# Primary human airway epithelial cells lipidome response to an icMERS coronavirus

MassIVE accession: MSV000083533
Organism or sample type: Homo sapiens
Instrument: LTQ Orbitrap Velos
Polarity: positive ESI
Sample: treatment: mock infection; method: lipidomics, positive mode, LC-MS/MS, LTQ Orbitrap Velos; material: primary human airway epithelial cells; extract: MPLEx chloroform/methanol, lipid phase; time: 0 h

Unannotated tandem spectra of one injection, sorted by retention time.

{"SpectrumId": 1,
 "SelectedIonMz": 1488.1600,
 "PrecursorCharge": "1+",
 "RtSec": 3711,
 "ms2": [[757.6441, 100], [758.6789, 77], [731.7273, 75], [756.7023, 59], [730.5773, 48], [732.7228, 45], [390.2934, 34], [392.3109, 30], [1009.0845, 28], [1007.8265, 28], [391.3284, 20], [616.7251, 18], [978.8412, 17], [368.4146, 17], [980.8525, 15], [590.7856, 15], [980.0426, 12], [591.7504, 12], [393.3313, 11], [755.5918, 9], [364.4313, 8], [589.7343, 8], [739.6671, 7], [1347.2688, 7], [419.3275, 7], [617.7159, 7], [462.3427, 6], [615.7233, 6], [340.3188, 5], [631.8673, 5], [418.2727, 5], [490.4050, 5], [983.6088, 4]]}

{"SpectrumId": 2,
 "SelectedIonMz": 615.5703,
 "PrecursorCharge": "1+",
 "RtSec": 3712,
 "ms2": [[597.6813, 100], [305.3372, 48], [333.3472, 14], [598.5394, 12], [287.3200, 8], [579.7499, 7], [265.2465, 6], [293.2995, 5], [585.6806, 5], [596.8484, 5]]}

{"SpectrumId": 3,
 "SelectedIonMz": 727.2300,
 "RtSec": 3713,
 "ms2": [[364.2964, 100], [390.3219, 48], [365.3456, 35], [708.6791, 29], [363.3936, 21], [709.7303, 19], [683.5944, 15], [391.3383, 13], [337.2839, 12], [684.6372, 12], [388.2737, 10], [596.8224, 7], [667.6318, 6], [668.6217, 5], [586.6013, 5], [414.4575, 5], [338.2502, 4]]}

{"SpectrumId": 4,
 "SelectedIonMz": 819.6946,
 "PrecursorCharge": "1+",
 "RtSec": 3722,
 "ms2": [[184.0498, 100], [634.6873, 29], [801.7716, 14], [760.7437, 9], [184.9371, 5]]}

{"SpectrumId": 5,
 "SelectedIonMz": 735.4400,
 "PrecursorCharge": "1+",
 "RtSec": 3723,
 "ms2": [[184.0608, 100], [379.4290, 80], [718.5070, 26], [361.3997, 25], [593.6625, 23], [321.9931, 21], [717.8965, 17], [395.3339, 12], [394.3193, 11], [716.6432, 10], [637.6453, 10], [393.3970, 8], [594.6702, 7], [592.8395, 6], [185.0164, 6], [615.7211, 5], [396.4220, 4]]}

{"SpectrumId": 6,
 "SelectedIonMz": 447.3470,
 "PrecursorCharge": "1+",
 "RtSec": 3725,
 "ms2": [[289.2279, 100], [141.0485, 82], [307.1519, 39], [85.1121, 22], [99.1389, 16], [431.1275, 11], [148.9602, 6], [429.5056, 4]]}

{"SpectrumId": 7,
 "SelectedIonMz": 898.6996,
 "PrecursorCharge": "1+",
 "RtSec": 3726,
 "ms2": [[713.7939, 100], [881.7584, 26], [880.8633, 25], [840.8131, 25], [711.7106, 5], [184.1541, 5], [617.3692, 5]]}

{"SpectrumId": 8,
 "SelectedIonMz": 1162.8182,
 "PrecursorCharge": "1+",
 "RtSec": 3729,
 "ms2": [[676.7758, 100], [1162.8351, 93], [675.7666, 70], [657.8569, 55], [658.7397, 45], [656.7065, 36], [1000.8763, 33], [838.8514, 18], [674.8113, 17], [999.9999, 12], [1145.0741, 11], [660.0151, 9], [998.9603, 8], [645.6233, 8], [1097.2461, 7], [934.9601, 7], [591.5931, 7], [660.9623, 7], [341.6757, 6], [1119.0424, 5], [1104.1338, 5], [522.3268, 5], [1002.1895, 5], [406.4574, 4], [850.8530, 4], [483.1227, 4], [883.8848, 4]]}

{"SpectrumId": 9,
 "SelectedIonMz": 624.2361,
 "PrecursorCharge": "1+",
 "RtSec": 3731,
 "ms2": [[225.0432, 100], [221.0845, 71], [149.0450, 60], [239.0951, 58], [226.0432, 45], [299.0622, 36], [222.0848, 32], [240.0957, 28], [167.0555, 25], [300.0626, 23], [281.0511, 15], [150.0439, 11], [282.0518, 11], [295.1033, 7], [296.1055, 5], [227.0225, 5]]}

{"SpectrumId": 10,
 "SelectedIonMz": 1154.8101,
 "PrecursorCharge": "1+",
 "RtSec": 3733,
 "ms2": [[993.0804, 100], [498.5103, 99], [669.0540, 88], [544.4893, 74], [1137.4279, 71], [1077.2633, 63], [785.8912, 52], [1036.9596, 43], [550.3431, 43], [1118.9186, 41], [943.6229, 38], [1087.0909, 38], [932.3868, 34], [1136.1399, 33], [740.8248, 32], [486.5060, 31], [570.3947, 31], [318.1813, 31], [607.7422, 30], [1090.0129, 30], [491.4950, 29], [540.7263, 29], [611.1302, 27], [1019.9872, 27], [686.9760, 27], [524.5925, 26], [893.7244, 26], [914.6455, 25], [895.9022, 24], [828.4786, 23], [1110.4027, 22], [568.5328, 22], [1048.9624, 22], [983.2720, 21], [403.3745, 21], [816.9974, 20]]}

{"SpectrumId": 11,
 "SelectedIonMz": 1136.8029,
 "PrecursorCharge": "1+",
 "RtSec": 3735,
 "ms2": [[650.7831, 100], [632.7994, 96], [649.7579, 71], [631.7958, 63], [975.0366, 52], [648.8304, 43], [630.7303, 40], [811.8217, 30], [974.1167, 28], [812.8553, 17], [619.7249, 16], [633.8957, 15], [533.2446, 15], [1118.8932, 13], [635.0394, 12], [534.3699, 12], [576.4867, 10], [620.8156, 8], [618.7770, 8], [792.9497, 7], [522.3868, 5], [896.6199, 5], [956.9094, 5], [546.1781, 5], [973.2057, 5]]}

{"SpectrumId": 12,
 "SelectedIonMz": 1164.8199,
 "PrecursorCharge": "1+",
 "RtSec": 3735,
 "ms2": [[660.8518, 100], [1105.1873, 93], [678.6310, 87], [560.7278, 73], [562.8450, 70], [582.3640, 69], [556.5417, 62], [769.4084, 60], [1023.9956, 56], [1003.0487, 54], [1147.0154, 54], [1133.4127, 49], [675.7704, 48], [292.0495, 47], [990.9071, 40], [901.4658, 40], [826.7316, 40], [743.5333, 39], [693.7843, 38], [299.9799, 37], [420.0533, 37], [730.5439, 34], [669.9865, 33], [1038.3264, 32], [929.1838, 31], [704.9720, 30], [305.3506, 30], [580.3998, 28], [745.6405, 27], [1118.4858, 27], [1017.3623, 26], [904.8300, 25], [782.2036, 25], [235.1627, 25], [1120.9419, 24], [746.8800, 24]]}

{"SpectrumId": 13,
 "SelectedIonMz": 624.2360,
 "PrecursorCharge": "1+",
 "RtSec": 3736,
 "ms2": [[221.0846, 100], [225.0432, 95], [239.0951, 76], [149.0451, 53], [295.1035, 48], [299.0620, 45], [281.0515, 22], [167.0556, 20], [369.1222, 17], [313.1144, 11], [355.0701, 11], [227.0222, 5]]}

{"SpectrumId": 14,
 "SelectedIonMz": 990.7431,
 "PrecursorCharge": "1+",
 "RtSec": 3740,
 "ms2": [[973.0070, 100], [974.0035, 34], [666.7538, 32], [972.3405, 30], [825.9233, 25], [672.3546, 21], [870.7880, 19], [384.1497, 19], [362.1696, 18], [892.1675, 16], [614.3735, 16], [603.5988, 16], [785.5602, 15], [946.5404, 15], [386.2463, 14], [246.1189, 14], [651.6320, 14], [821.6136, 14], [231.1597, 14], [304.2612, 13], [788.3627, 13], [258.1074, 13], [652.4683, 13], [609.2310, 12], [708.7778, 12], [869.9935, 11], [928.0653, 11], [210.8609, 10], [912.2166, 10], [594.6988, 10], [650.8687, 10], [955.9551, 9], [908.7921, 9], [623.5745, 9], [952.3810, 9], [666.0276, 9]]}

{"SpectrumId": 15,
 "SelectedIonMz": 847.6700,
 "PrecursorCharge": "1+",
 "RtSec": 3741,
 "ms2": [[662.7113, 100], [184.0381, 76], [788.7095, 64], [829.8221, 23], [185.0341, 21], [789.6498, 12], [661.6620, 11], [706.7439, 9], [804.7216, 9], [787.7327, 7], [186.0932, 5], [660.7585, 5], [803.6886, 4]]}

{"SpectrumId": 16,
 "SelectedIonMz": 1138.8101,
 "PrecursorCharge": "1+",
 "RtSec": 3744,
 "ms2": [[522.4698, 100], [1121.1049, 80], [632.6884, 38], [633.9790, 37], [868.9255, 36], [578.3417, 27], [1103.2479, 25], [635.1667, 25], [526.4047, 20], [976.4321, 20], [977.1201, 20], [872.8533, 19], [873.9436, 18], [723.9730, 18], [1131.3002, 18], [582.3805, 17], [941.0071, 17], [818.6254, 16], [1092.9844, 16], [728.5250, 15], [530.2971, 15], [687.9728, 15], [1062.8137, 15], [650.6688, 14], [1069.7661, 14], [272.9784, 14], [1122.0088, 14], [946.5814, 14], [550.4861, 13], [556.1998, 13], [786.6819, 12], [547.5095, 12], [1060.8759, 11], [1136.6991, 10], [481.1184, 10], [239.9883, 10]]}

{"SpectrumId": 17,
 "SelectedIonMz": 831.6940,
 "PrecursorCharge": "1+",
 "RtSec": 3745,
 "ms2": [[183.9978, 100], [647.6805, 20], [814.7505, 18], [184.9906, 16], [803.5084, 11], [773.4244, 8], [774.6215, 6], [355.1202, 5]]}

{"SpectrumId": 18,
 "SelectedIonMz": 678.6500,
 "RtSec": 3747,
 "ms2": [[566.3479, 100], [622.4113, 47], [565.3455, 22], [184.0737, 12], [510.2853, 7], [440.2082, 5], [621.4091, 5]]}

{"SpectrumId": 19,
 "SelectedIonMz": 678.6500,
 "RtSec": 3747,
 "ms2": [[622.4742, 100], [678.6523, 19], [621.6264, 13], [566.3911, 10], [660.8165, 9], [620.8796, 8], [661.7084, 7]]}

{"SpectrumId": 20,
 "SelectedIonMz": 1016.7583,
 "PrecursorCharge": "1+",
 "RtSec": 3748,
 "ms2": [[999.2898, 100], [998.5385, 65], [1000.1759, 34], [674.8989, 33], [392.2984, 29], [428.4733, 25], [872.5889, 22], [648.8921, 20], [709.5876, 20], [412.3120, 19], [940.9269, 18], [956.7632, 18], [611.2507, 17], [431.4378, 17], [839.0710, 17], [388.3052, 16], [456.5443, 16], [843.7717, 16], [414.4218, 15], [879.9038, 14], [958.7643, 14], [754.7612, 14], [613.6926, 13], [726.6586, 13], [339.3469, 12], [700.6381, 12], [760.7849, 12], [430.4130, 12], [941.8176, 12], [750.3389, 11], [936.0590, 11], [899.8950, 11], [967.9301, 11], [875.9672, 11], [691.8213, 11], [918.8958, 10]]}

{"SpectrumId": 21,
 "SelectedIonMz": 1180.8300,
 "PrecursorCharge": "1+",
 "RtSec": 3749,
 "ms2": [[856.9629, 100], [1162.9657, 86], [334.2157, 59], [846.7584, 54], [830.6216, 52], [1123.0052, 51], [495.5323, 47], [1112.3873, 44], [812.6105, 43], [623.5390, 33], [850.0081, 32], [897.8080, 31], [523.9083, 30], [1093.1285, 29], [620.3087, 29], [572.4056, 25], [795.9448, 23], [484.3465, 23], [1088.0818, 22], [694.9683, 22], [498.3381, 22], [1100.9131, 22], [428.2713, 21], [593.5884, 19], [852.2942, 18], [326.0794, 18], [721.1454, 18], [336.9501, 16], [840.9320, 16], [554.3862, 16], [1150.9889, 15], [689.9055, 15], [568.4634, 15], [283.3486, 15], [789.9343, 14], [550.3527, 14]]}

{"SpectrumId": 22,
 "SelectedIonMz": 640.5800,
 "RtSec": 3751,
 "ms2": [[264.2689, 100], [292.2998, 39], [622.6038, 37], [283.2640, 12], [282.2795, 11], [604.5946, 5], [109.1009, 5], [300.2900, 5]]}

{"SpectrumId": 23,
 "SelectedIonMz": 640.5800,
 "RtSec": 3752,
 "ms2": [[623.6779, 100], [622.7511, 99], [605.6427, 92], [340.3232, 66], [341.3710, 43], [339.3300, 35], [264.2841, 28], [604.7121, 10], [621.7137, 6], [603.7551, 6]]}

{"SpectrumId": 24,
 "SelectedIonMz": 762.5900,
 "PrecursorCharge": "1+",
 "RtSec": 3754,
 "ms2": [[184.0126, 100], [185.0081, 17], [577.5220, 12], [186.0226, 6]]}

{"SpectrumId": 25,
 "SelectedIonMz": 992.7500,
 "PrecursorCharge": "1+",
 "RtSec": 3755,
 "ms2": [[974.9855, 100], [392.1992, 79], [975.9241, 58], [364.1977, 44], [432.0417, 29], [469.7900, 26], [626.5905, 26], [622.6683, 24], [940.0007, 23], [525.6017, 21], [918.7743, 19], [605.5413, 18], [932.7910, 18], [947.0292, 18], [668.8389, 17], [961.1707, 17], [292.1652, 17], [416.3415, 17], [935.2335, 17], [388.3149, 16], [524.7583, 16], [862.0460, 15], [841.0044, 15], [397.3647, 15], [677.6235, 14], [737.6863, 14], [334.3724, 14], [618.7904, 13], [365.3329, 13], [587.6745, 13], [601.5733, 12], [613.3340, 12], [380.2654, 12], [958.0121, 12], [608.7852, 12], [759.6525, 12]]}

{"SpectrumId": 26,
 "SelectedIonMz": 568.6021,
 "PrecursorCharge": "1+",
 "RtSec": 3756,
 "ms2": [[300.3379, 100], [550.6821, 36], [268.2672, 21], [267.2617, 18], [296.3547, 15], [301.2945, 13], [522.6735, 7], [551.6052, 7], [549.7155, 6], [328.3682, 5]]}

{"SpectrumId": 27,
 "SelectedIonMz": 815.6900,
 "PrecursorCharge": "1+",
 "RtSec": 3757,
 "ms2": [[184.0511, 100], [797.7324, 26], [185.0244, 22], [186.0571, 5]]}

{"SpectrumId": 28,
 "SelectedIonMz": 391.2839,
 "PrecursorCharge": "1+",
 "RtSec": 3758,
 "ms2": [[279.1500, 100], [149.0159, 87], [113.1506, 29], [294.3660, 21], [261.0652, 19], [167.0623, 17], [71.0702, 11], [373.3945, 7]]}

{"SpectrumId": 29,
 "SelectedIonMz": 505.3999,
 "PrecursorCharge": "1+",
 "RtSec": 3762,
 "ms2": [[487.5911, 100], [469.5712, 12], [488.5115, 10], [447.4226, 8], [459.5325, 6], [497.2117, 6], [405.4198, 6], [221.2756, 5], [431.4805, 5], [337.3487, 4], [277.3383, 4], [449.4967, 4], [417.3695, 4], [309.3342, 4], [295.2559, 4]]}

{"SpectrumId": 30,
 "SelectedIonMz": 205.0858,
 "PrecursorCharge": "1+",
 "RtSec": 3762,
 "ms2": [[135.1167, 100], [135.0806, 87], [163.1458, 76], [149.0584, 69], [161.1684, 64], [128.9657, 63], [116.8913, 62], [113.0553, 56], [145.9515, 52]]}

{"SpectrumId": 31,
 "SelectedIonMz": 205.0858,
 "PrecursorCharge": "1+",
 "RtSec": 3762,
 "ms2": [[149.0362, 100], [187.2176, 32], [135.0835, 20], [195.0409, 15], [121.1433, 14], [161.9612, 14], [145.1113, 13], [164.1004, 10], [202.1849, 7], [54.0460, 4], [123.1480, 4], [115.1560, 4]]}

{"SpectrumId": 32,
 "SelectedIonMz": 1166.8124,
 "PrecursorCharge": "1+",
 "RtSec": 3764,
 "ms2": [[582.3047, 100], [1148.9033, 50], [556.2934, 46], [580.2638, 38], [564.3510, 23], [1075.8687, 19], [557.4198, 17], [986.9150, 17], [524.3196, 15], [869.0159, 14], [1050.7826, 13], [787.6425, 12], [952.4838, 12], [1040.4502, 11], [899.5864, 11], [720.4735, 11], [440.7009, 11], [616.5190, 10], [1136.9794, 10], [1107.2057, 9], [629.4015, 9], [321.3407, 8], [1004.8345, 8], [1020.0750, 7], [1109.1185, 7], [432.4644, 7], [786.7532, 7], [925.0671, 6], [1026.0027, 6], [1146.8085, 6], [748.5111, 6], [596.6698, 6], [688.4213, 6], [549.4554, 5], [456.3118, 5], [1042.6721, 5]]}

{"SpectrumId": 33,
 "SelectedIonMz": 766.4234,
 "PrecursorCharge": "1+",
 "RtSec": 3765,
 "ms2": [[723.5984, 100], [707.5787, 51], [625.6769, 44], [390.3614, 32], [586.6699, 28], [749.7277, 28], [748.5883, 23], [668.7042, 18], [264.3089, 11], [377.3811, 10], [184.2056, 9], [604.9031, 8], [603.9562, 8], [482.5773, 7], [731.5804, 6], [642.7185, 6], [404.4258, 6], [710.6821, 6], [643.7452, 5], [708.5699, 4]]}

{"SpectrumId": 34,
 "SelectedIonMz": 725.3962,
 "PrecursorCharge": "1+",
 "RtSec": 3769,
 "ms2": [[351.3332, 100], [708.3047, 54], [339.9770, 22], [333.3354, 22], [707.0319, 5]]}

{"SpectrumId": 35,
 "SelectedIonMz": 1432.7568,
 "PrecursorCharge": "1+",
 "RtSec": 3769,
 "ms2": [[1340.8871, 100], [1331.3087, 81], [1255.1198, 74], [1398.0618, 68], [352.8705, 50], [562.7683, 45], [299.0951, 43], [1265.8413, 42], [1414.4038, 42], [482.9032, 41], [711.3885, 40], [1415.0271, 37], [1153.1195, 37], [840.7538, 37], [1128.5115, 35], [1209.7998, 35], [1335.0240, 34], [1284.8362, 31], [732.8452, 31], [1230.1715, 30], [995.3250, 29], [861.1809, 29], [757.6951, 27], [1151.4680, 26], [503.2396, 24], [367.1524, 24], [1244.8086, 24], [914.0707, 22], [1172.7208, 22], [458.0067, 21], [1118.0792, 21], [1046.3926, 21], [792.4827, 21], [961.0067, 20], [1332.5925, 20], [850.3584, 20]]}

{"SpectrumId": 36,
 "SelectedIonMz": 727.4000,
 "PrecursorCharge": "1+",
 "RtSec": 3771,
 "ms2": [[710.4171, 100], [351.3906, 100], [352.3976, 59], [353.4108, 54], [709.6273, 47], [333.3835, 30], [708.8872, 19], [342.0292, 18], [340.0829, 15], [341.1354, 8]]}

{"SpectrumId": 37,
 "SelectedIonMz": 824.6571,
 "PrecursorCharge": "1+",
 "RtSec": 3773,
 "ms2": [[683.7113, 100], [184.1084, 44], [765.6702, 19], [781.7026, 5]]}

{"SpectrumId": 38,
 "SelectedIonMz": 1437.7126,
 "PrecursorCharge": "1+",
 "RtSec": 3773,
 "ms2": [[1088.1068, 100], [1420.2594, 90], [1381.5819, 71], [1382.2345, 66], [1395.4111, 56], [841.9346, 54], [1336.9136, 41], [849.8278, 41], [1378.0109, 38], [1276.7323, 36], [1116.0786, 35], [1098.1172, 33], [783.8015, 32], [1240.4609, 32], [596.9832, 31], [1407.4841, 30], [1404.2040, 27], [1186.7811, 25], [946.7742, 24], [589.6703, 22], [1072.0078, 21], [536.1014, 20], [1113.9720, 19], [351.7755, 18], [888.4459, 17], [1399.6744, 16], [333.6760, 16], [806.4091, 16], [636.3923, 15], [1127.3615, 15], [843.9803, 15], [397.4327, 14], [1417.6479, 14], [1247.5781, 13], [1342.9076, 13], [863.9568, 12]]}

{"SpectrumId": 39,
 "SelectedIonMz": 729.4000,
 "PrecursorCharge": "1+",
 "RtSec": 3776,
 "ms2": [[390.3218, 100], [391.3088, 69], [711.6117, 36], [339.3081, 18], [340.3095, 16], [712.5726, 15], [365.4274, 14], [364.3685, 13], [710.6354, 11], [353.4250, 11], [352.4351, 9], [342.0474, 4], [366.3467, 4]]}

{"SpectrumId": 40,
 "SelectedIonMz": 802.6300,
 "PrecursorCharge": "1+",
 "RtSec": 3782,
 "ms2": [[661.7235, 100], [184.0575, 37], [660.8276, 14], [659.7275, 7]]}
